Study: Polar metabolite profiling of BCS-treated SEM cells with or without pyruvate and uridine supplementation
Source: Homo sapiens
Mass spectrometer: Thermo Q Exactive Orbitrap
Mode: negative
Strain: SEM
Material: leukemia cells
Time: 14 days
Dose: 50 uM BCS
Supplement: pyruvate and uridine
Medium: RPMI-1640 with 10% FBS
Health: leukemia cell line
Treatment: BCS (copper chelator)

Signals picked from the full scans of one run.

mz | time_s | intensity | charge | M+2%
363.073 | 523 | 6.7e4 | - | -
174.017 | 523 | 6.3e4 | - | -
220.147 | 523 | 5.7e4 | - | -
383.064 | 524 | 1.2e6 | 1 | -
364.056 | 524 | 6.5e5 | - | -
380.065 | 524 | 2.8e5 | - | -
353.054 | 524 | 2.5e5 | - | -
563.949 | 524 | 2.3e5 | - | -
309.063 | 524 | 2.0e5 | - | -
402.014 | 524 | 9.6e4 | - | -
449.022 | 524 | 7.4e4 | - | -
397.081 | 524 | 6.8e4 | - | -
157.123 | 524 | 1.1e6 | - | -
357.068 | 524 | 9.0e5 | 1 | 4
71.014 | 524 | 4.1e5 | - | -
382.080 | 524 | 3.9e5 | - | -
223.028 | 524 | 3.0e5 | - | -
76.970 | 524 | 2.9e5 | - | -
106.996 | 524 | 2.2e5 | - | -
321.047 | 524 | 1.9e5 | 1 | -
185.082 | 524 | 1.7e5 | - | -
269.014 | 524 | 1.5e5 | - | -
317.049 | 524 | 1.2e5 | - | -
137.036 | 524 | 1.2e5 | - | -
121.012 | 524 | 1.2e5 | - | -
512.991 | 524 | 1.0e5 | 1 | -
183.103 | 524 | 1.0e5 | - | -
187.022 | 524 | 1.0e5 | - | -
422.040 | 524 | 1.0e5 | - | -
413.076 | 524 | 8.8e4 | - | -
361.039 | 524 | 8.7e4 | - | -
446.003 | 524 | 8.2e4 | - | -
250.145 | 524 | 7.5e4 | - | -
155.108 | 524 | 7.4e4 | - | -
353.071 | 524 | 7.2e4 | - | -
99.045 | 524 | 7.1e4 | - | -
96.009 | 524 | 6.9e4 | - | -
486.976 | 524 | 6.7e4 | - | -
111.045 | 524 | 6.3e4 | - | -
352.057 | 524 | 6.2e4 | - | -
